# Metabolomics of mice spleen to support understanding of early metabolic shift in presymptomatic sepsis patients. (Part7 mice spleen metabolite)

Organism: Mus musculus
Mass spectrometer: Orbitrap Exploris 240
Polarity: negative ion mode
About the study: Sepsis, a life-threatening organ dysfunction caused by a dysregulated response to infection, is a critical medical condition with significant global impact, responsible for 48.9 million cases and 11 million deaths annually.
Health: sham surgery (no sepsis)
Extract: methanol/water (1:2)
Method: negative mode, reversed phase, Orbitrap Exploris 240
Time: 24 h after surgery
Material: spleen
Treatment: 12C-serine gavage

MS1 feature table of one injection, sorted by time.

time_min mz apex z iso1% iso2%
6.29 164.072 1.8e5 - - -
6.29 301.081 1.4e5 - - -
6.29 414.186 1.3e5 - - -
6.29 379.024 9.8e4 - - -
6.29 605.295 7.7e4 - - -
6.29 513.341 7.4e4 - - -
6.29 820.433 7.0e4 2 121 -
6.30 273.146 5.4e5 1 12 -
6.30 344.219 3.1e5 - - -
6.30 372.214 2.6e5 - - -
6.30 775.820 1.0e5 - - -
6.30 83.263 6.1e4 - - -
6.31 300.193 3.7e5 1 14 -
6.31 778.927 1.6e5 2 105 -
6.31 428.288 1.1e5 - - -
6.31 357.214 1.0e5 - - -
6.31 336.170 8.8e4 - - -
6.31 465.055 8.3e4 - - -
6.31 273.163 8.2e4 - - -
6.31 348.055 7.0e4 - - -
6.32 230.153 5.5e5 - - -
6.32 481.301 5.5e5 - - -
6.32 297.143 5.4e5 - - -
6.32 530.356 5.4e5 1 32 -
6.32 512.230 4.2e5 - - -
6.32 354.021 4.1e5 - - -
6.32 319.052 3.8e5 1 17 33
6.32 185.166 3.7e5 - - -
6.32 370.084 3.1e5 1 21 74
6.32 355.028 2.8e5 1 18 47
6.32 556.241 2.4e5 - - -
6.32 397.068 2.2e5 - - -
6.32 346.198 2.1e5 - - -
6.32 515.238 2.1e5 - - -
6.32 475.011 2.0e5 - - -
6.32 345.125 2.0e5 - - -
6.32 536.309 2.0e5 - - -
6.32 265.133 1.9e5 - - -
6.32 689.399 1.7e5 1 68 -
6.32 365.131 1.7e5 - - -
6.32 571.213 1.2e5 1 41 -
6.32 556.298 1.2e5 - - -
6.32 546.212 1.2e5 - - -
6.32 359.114 1.1e5 - - -
6.32 298.177 1.1e5 - - -
6.32 352.151 1.1e5 - - -
6.32 306.146 1.1e5 - - -
6.32 274.120 1.0e5 - - -
6.32 287.115 1.0e5 - - -
6.32 203.087 8.8e4 - - -
6.32 415.220 8.8e4 - - -
6.32 312.078 8.7e4 - - -
6.32 741.402 8.6e4 - - -
6.32 255.152 7.9e4 - - -
6.32 403.220 7.8e4 - - -
6.32 333.077 7.2e4 - - -
6.32 203.074 7.1e4 - - -
6.32 487.011 7.1e4 - - -
6.32 363.136 6.3e4 - - -
6.32 698.825 5.7e4 - - -
6.33 328.073 2.6e5 - - -
6.33 608.367 2.5e5 - - -
6.33 596.378 1.5e5 - - -
6.33 358.084 1.5e5 - - -
6.33 314.134 1.3e5 - - -
6.33 626.223 1.0e5 - - -
6.33 320.162 8.8e4 - - -
6.33 342.122 7.4e4 - - -
6.33 344.104 5.6e4 - - -
6.33 130.088 5.6e4 - - -
6.35 727.336 4.8e5 2 72 -
6.35 356.017 2.4e5 - - -
6.35 314.209 2.1e5 - - -
6.35 497.244 1.9e5 - - -
6.35 596.306 1.8e5 - - -
6.35 560.367 1.8e5 - - -
6.35 492.197 1.3e5 - - -
6.35 480.208 1.2e5 - - -
6.35 318.044 1.1e5 - - -
6.35 442.066 1.0e5 - - -
6.35 389.186 1.0e5 - - -
6.35 359.172 8.5e4 - - -
6.35 387.056 8.3e4 - - -
6.35 362.054 7.7e4 - - -
6.35 476.217 6.9e4 - - -
6.35 377.027 5.8e4 - - -
6.36 290.115 5.2e5 - - -
6.36 165.019 4.1e5 1 10 -
6.36 691.817 3.1e5 2 78 -
6.36 834.402 2.7e5 2 106 -
6.36 859.444 1.9e5 2 89 -
6.36 121.029 1.8e5 - - -
6.36 650.792 6.3e4 - - -
6.36 328.188 5.7e4 - - -
6.37 625.819 2.8e5 2 60 -
6.37 505.192 1.6e5 1 30 -
6.37 239.903 1.4e5 - - -
6.37 427.175 1.3e5 - - -
6.37 454.195 9.5e4 - - -
6.38 317.126 4.6e5 - - -
6.38 408.063 3.4e5 - - -
6.38 679.822 2.9e5 2 72 -
6.38 527.286 2.0e5 - - -
6.38 398.034 1.8e5 - - -
6.38 493.304 1.8e5 - - -
6.38 931.971 9.5e4 2 88 -
6.38 691.392 8.4e4 - - -
6.38 388.005 6.5e4 - - -
6.38 353.036 6.2e4 - - -
6.39 402.178 4.2e5 1 20 -
6.39 595.271 3.6e5 1 28 -
6.39 648.301 3.3e5 2 77 -
6.39 517.255 3.2e5 1 28 41
6.39 755.367 3.0e5 2 88 -
6.39 364.188 2.9e5 - - -
6.39 331.141 2.3e5 - - -
6.39 481.278 2.0e5 - - -
6.39 260.104 2.0e5 - - -
6.39 544.275 1.5e5 1 33 -
6.39 528.268 1.2e5 - - -
6.39 762.429 1.0e5 - - -
6.39 259.130 9.2e4 - - -
6.39 516.172 8.6e4 - - -
6.39 698.379 7.8e4 - - -
6.39 472.058 7.1e4 - - -
6.39 833.467 6.0e4 - - -
6.39 772.458 5.5e4 - - -
6.40 444.197 3.9e5 1 17 -
6.40 366.180 3.0e5 1 12 30
6.40 344.219 2.4e5 1 18 -
6.40 803.366 1.3e5 2 69 -
6.40 376.209 1.2e5 - - -
6.40 401.204 1.1e5 - - -
6.40 393.199 9.1e4 1 39 -
6.40 948.955 6.0e4 1 57 -
6.41 293.114 4.2e5 1 14 -
6.41 709.859 4.1e5 2 89 -
6.41 261.088 3.2e5 - - -
6.41 772.846 2.2e5 2 82 -
6.41 419.042 2.1e5 - - -
6.41 409.013 1.3e5 - - -
6.41 507.286 9.7e4 - - -
6.41 374.045 9.2e4 - - -
6.41 473.208 8.7e4 - - -
6.41 438.037 8.1e4 - - -
6.41 407.107 6.3e4 - - -
6.42 304.130 3.7e5 1 15 -
6.42 406.050 2.6e5 - - -
6.42 336.106 1.9e5 - - -
6.42 366.011 1.7e5 - - -
6.42 690.348 1.7e5 1 38 -
6.42 647.327 1.6e5 - - -
6.42 376.040 1.2e5 - - -
6.42 540.261 1.2e5 - - -
6.43 470.227 6.9e4 - - -
6.45 778.459 3.3e5 1 45 -
6.45 651.303 1.8e5 2 73 -
6.45 870.422 6.0e4 - - -
6.46 788.935 5.5e5 2 87 -
6.46 715.824 4.8e5 2 74 -
6.46 407.144 4.5e5 1 18 -
6.46 438.073 3.4e5 1 20 -
6.46 961.481 1.8e5 2 121 -
6.46 393.075 1.8e5 - - -
6.46 383.047 1.7e5 - - -
6.46 361.138 1.6e5 - - -
6.46 300.135 1.6e5 - - -
6.46 954.473 1.5e5 2 110 -
6.46 428.045 1.5e5 - - -
6.46 761.385 1.4e5 - - -
6.46 882.446 8.9e4 2 85 -
6.46 346.198 8.5e4 - - -
6.46 889.455 7.7e4 2 103 -
6.46 315.133 5.8e4 - - -
6.46 430.041 5.6e4 - - -
6.47 330.204 4.7e5 1 14 -
6.47 314.209 4.3e5 - - -
6.47 332.125 3.0e5 - - -
6.47 584.255 1.8e5 - - -
6.47 213.964 1.7e5 - - -
6.47 428.202 1.4e5 - - -
6.47 506.240 1.0e5 - - -
6.47 588.291 9.9e4 - - -
6.47 334.178 7.2e4 - - -
6.47 598.321 6.8e4 - - -
6.47 172.098 5.7e4 - - -
6.48 436.134 2.5e5 - - -
6.48 358.118 1.7e5 - - -
6.48 734.838 9.5e4 2 107 -
6.48 427.220 8.7e4 - - -
6.48 357.214 8.2e4 - - -
6.49 890.978 4.0e5 2 97 -
6.49 388.094 3.2e5 - - -
6.49 848.417 2.4e5 2 108 -
6.49 322.141 1.8e5 - - -
6.49 368.142 1.6e5 - - -
6.49 378.065 1.6e5 - - -
6.49 348.158 9.6e4 - - -
6.49 343.096 8.5e4 - - -
6.49 571.803 7.1e4 2 80 -
